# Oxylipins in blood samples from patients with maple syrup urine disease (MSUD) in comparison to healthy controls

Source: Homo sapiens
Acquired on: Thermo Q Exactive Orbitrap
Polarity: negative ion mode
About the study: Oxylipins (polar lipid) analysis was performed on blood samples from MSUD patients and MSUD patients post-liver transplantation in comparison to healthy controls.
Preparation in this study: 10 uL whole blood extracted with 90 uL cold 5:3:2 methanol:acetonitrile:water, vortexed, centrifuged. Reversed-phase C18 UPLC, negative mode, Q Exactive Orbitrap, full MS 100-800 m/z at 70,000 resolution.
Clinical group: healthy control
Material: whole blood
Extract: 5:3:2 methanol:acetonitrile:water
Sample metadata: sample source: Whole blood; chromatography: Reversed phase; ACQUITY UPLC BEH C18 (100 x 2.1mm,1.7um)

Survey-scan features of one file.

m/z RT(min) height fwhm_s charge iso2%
348.001 0.62 2.7e6 2 - -
527.970 0.62 2.5e6 2 - -
649.099 0.62 2.4e6 2 1 15
145.037 0.62 2.0e6 2 - -
340.863 0.62 1.8e6 2 - -
616.981 0.62 1.4e6 2 - -
573.963 0.62 1.1e6 2 1 -
380.015 0.62 9.3e5 2 - -
402.994 0.62 9.1e5 2 - -
291.083 0.62 1.5e9 1 1 2
329.039 0.62 8.2e7 2 1 7
313.065 0.62 7.1e7 2 1 2
352.997 0.62 3.2e7 1 1 61
273.073 0.62 1.3e7 1 1 -
356.992 0.62 1.1e7 1 1 -
338.067 0.62 7.7e6 1 - -
247.093 0.62 7.4e6 1 - -
261.073 0.62 7.0e6 1 - -
643.113 0.62 4.8e6 2 1 -
354.061 0.62 2.9e6 1 - -
627.140 0.62 2.7e6 2 - -
665.095 0.62 2.3e6 2 1 -
203.103 0.62 2.0e6 1 - -
159.113 0.62 2.0e6 1 - -
157.097 0.62 1.9e6 1 - -
390.953 0.62 1.9e6 2 - -
275.017 0.62 1.8e6 2 - -
543.945 0.62 1.8e6 2 - -
703.050 0.62 1.7e6 2 - -
697.043 0.62 1.6e6 2 - -
719.025 0.62 1.6e6 2 - -
374.979 0.62 1.6e6 2 - -
654.938 0.62 1.5e6 2 - -
638.964 0.62 1.2e6 2 - -
187.072 0.62 1.2e6 1 - -
201.087 0.62 1.2e6 2 - -
456.965 0.62 1.1e6 2 - -
300.006 0.62 1.1e6 2 - -
676.920 0.62 1.1e6 1 - -
472.939 0.62 1.0e6 2 - -
741.006 0.62 9.8e5 2 - -
671.082 0.62 9.2e5 2 1 -
343.995 0.63 7.0e7 2 1 2
347.040 0.63 6.3e7 1 1 2
351.021 0.63 2.3e7 2 1 7
366.995 0.63 1.1e7 2 1 13
335.047 0.63 9.7e6 2 1 -
215.067 0.63 9.0e6 2 1 -
184.985 0.63 6.8e6 2 - -
388.977 0.63 5.7e6 2 1 13
341.999 0.63 5.0e6 2 1 -
135.029 0.63 5.0e6 1 - -
373.003 0.63 4.5e6 2 1 -
261.038 0.63 4.0e6 1 - -
259.023 0.63 3.9e6 2 - -
681.068 0.63 3.4e6 2 1 -
203.067 0.63 3.2e6 1 - -
168.990 0.63 2.5e6 2 - -
659.086 0.63 2.5e6 2 - -
233.078 0.63 2.5e6 2 - -
404.951 0.63 2.3e6 2 - -
214.048 0.63 2.3e6 2 - -
207.014 0.63 1.5e6 1 - -
369.022 0.63 1.4e6 2 - -
346.055 0.63 1.1e6 2 - -
549.167 0.63 9.7e5 2 - -
392.950 0.63 9.7e5 2 - -
132.029 0.63 9.8e6 4 1 -
384.996 0.63 1.5e6 4 - -
446.936 0.63 1.2e6 2 - -
449.000 0.63 1.1e6 1 - -
136.050 0.63 1.1e6 3 - -
131.081 0.63 9.3e5 10 - -
402.972 0.64 3.5e6 3 - -
424.954 0.64 3.4e6 3 1 45
408.980 0.64 2.2e6 3 - -
404.970 0.64 1.7e6 3 - -
440.928 0.64 1.5e6 3 - -
462.910 0.64 9.8e5 2 - -
410.977 0.64 8.7e5 3 1 -
386.998 0.64 1.5e6 3 - -
154.927 0.64 1.4e6 7 - -
498.887 0.64 1.3e6 3 - -
482.913 0.64 1.2e6 3 - -
500.885 0.64 1.1e6 3 - -
170.901 0.66 1.2e6 9 - -
225.061 0.67 2.1e6 6 - -
326.752 0.67 1.9e6 4 - -
138.920 0.67 1.6e6 4 - -
140.917 0.67 1.3e6 4 - -
324.755 0.67 1.2e6 4 - -
204.004 0.67 9.1e5 5 - -
108.901 0.67 2.5e7 4 - -
110.898 0.67 1.9e7 4 - -
300.749 0.67 4.7e6 4 - -
102.955 0.67 2.7e6 4 - -
112.895 0.67 2.6e6 4 - -
256.767 0.67 1.7e6 4 - -
320.718 0.67 1.6e6 4 - -
152.883 0.67 1.4e6 4 - -
330.700 0.67 1.2e6 4 - -
104.952 0.67 1.2e6 4 - -
450.612 0.67 1.1e6 4 - -
130.888 0.67 8.4e5 4 - -
316.723 0.68 5.5e6 4 - -
318.720 0.68 3.9e6 4 - -
118.929 0.68 3.4e6 4 - -
242.790 0.68 3.2e6 4 - -
314.726 0.68 3.1e6 4 - -
298.752 0.68 2.8e6 4 - -
258.764 0.68 2.5e6 4 - -
332.697 0.68 2.3e6 4 - -
240.793 0.68 2.3e6 4 - -
168.857 0.68 1.9e6 5 - -
310.778 0.68 1.9e6 4 - -
334.694 0.68 1.9e6 4 - -
374.682 0.68 1.5e6 4 - -
390.656 0.68 1.3e6 4 - -
308.781 0.68 1.3e6 4 - -
392.653 0.68 1.3e6 4 - -
120.926 0.68 1.2e6 4 - -
376.679 0.68 1.2e6 4 - -
448.614 0.68 1.2e6 4 - -
252.819 0.68 1.2e6 4 - -
328.749 0.68 1.1e6 4 - -
197.939 0.68 1.1e6 6 - -
228.813 0.68 1.1e6 4 - -
312.775 0.68 9.4e5 4 - -
466.586 0.68 8.7e5 4 - -
302.746 0.68 3.7e6 4 - -
226.816 0.68 2.1e6 4 - -
182.834 0.68 1.7e6 4 - -
244.787 0.68 1.7e6 4 - -
260.762 0.68 1.4e6 4 - -
524.544 0.68 9.1e5 4 - -
250.822 0.68 8.9e5 4 - -
179.055 0.69 5.5e6 8 1 -
284.775 0.69 2.2e6 4 - -
184.831 0.69 1.8e6 4 - -
224.819 0.69 1.6e6 4 - -
150.886 0.69 1.5e6 5 - -
304.744 0.69 1.5e6 4 - -
286.772 0.69 1.5e6 4 - -
269.088 0.69 2.0e7 4 1 2
146.982 0.69 1.3e7 3 1 35
201.038 0.69 1.1e7 2 1 -
162.956 0.69 5.8e6 3 - -
191.019 0.69 4.1e6 10 - -
157.011 0.69 3.1e6 4 - -
164.953 0.69 1.9e6 3 - -
282.778 0.69 1.5e6 4 - -
217.012 0.69 1.3e6 2 - -
310.115 0.69 1.3e6 3 - -
119.034 0.69 1.2e6 5 - -
167.020 0.70 3.3e7 8 1 1
133.013 0.70 7.1e6 8 1 -
103.039 0.70 1.7e6 3 - -
180.066 0.70 1.3e6 8 - -
115.002 0.70 1.2e6 4 - -
203.020 0.70 1.2e6 5 - -
185.993 0.70 1.0e6 3 - -
253.093 0.70 9.7e5 3 - -
135.030 0.70 9.0e5 1 - -
128.034 0.70 1.0e7 3 1 -
277.074 0.70 2.6e6 4 - -
215.032 0.71 9.5e7 7 1 32
199.037 0.71 3.8e6 7 - -
181.965 0.71 1.5e6 6 - -
145.061 0.71 7.8e6 8 1 -
187.041 0.71 4.8e6 3 1 -
131.045 0.71 1.3e6 8 - -
186.045 0.71 1.2e6 3 - -
124.006 0.72 1.3e7 7 1 5
146.045 0.72 8.8e6 9 1 -
367.105 0.72 1.4e6 2 1 -
275.054 0.72 1.0e6 8 - -
118.050 0.72 9.1e5 8 - -
377.086 0.72 2.4e6 9 1 32
256.059 0.72 1.7e6 7 - -
195.050 0.73 1.0e7 10 - -
611.145 0.73 3.4e6 5 1 -
347.003 0.73 2.3e6 6 - -
201.034 0.73 1.2e6 4 1 -
134.893 0.74 1.5e7 4 - -
136.890 0.74 4.8e6 4 - -
135.893 0.74 1.9e6 4 - -
277.033 0.74 1.2e6 4 - -
118.898 0.75 1.6e6 4 - -
150.888 0.76 1.4e6 4 - -
157.036 0.76 9.0e5 7 - -
116.927 0.77 3.0e6 7 - -
184.985 0.77 2.1e6 6 - -
259.022 0.77 1.7e6 5 1 -
177.040 0.77 1.1e6 10 - -
233.078 0.77 1.1e6 6 - -
116.070 0.78 1.2e6 7 - -
134.046 0.78 9.8e5 7 - -
291.083 0.78 1.6e8 6 1 2
343.995 0.78 4.5e7 6 1 2
347.040 0.78 2.0e7 6 1 2
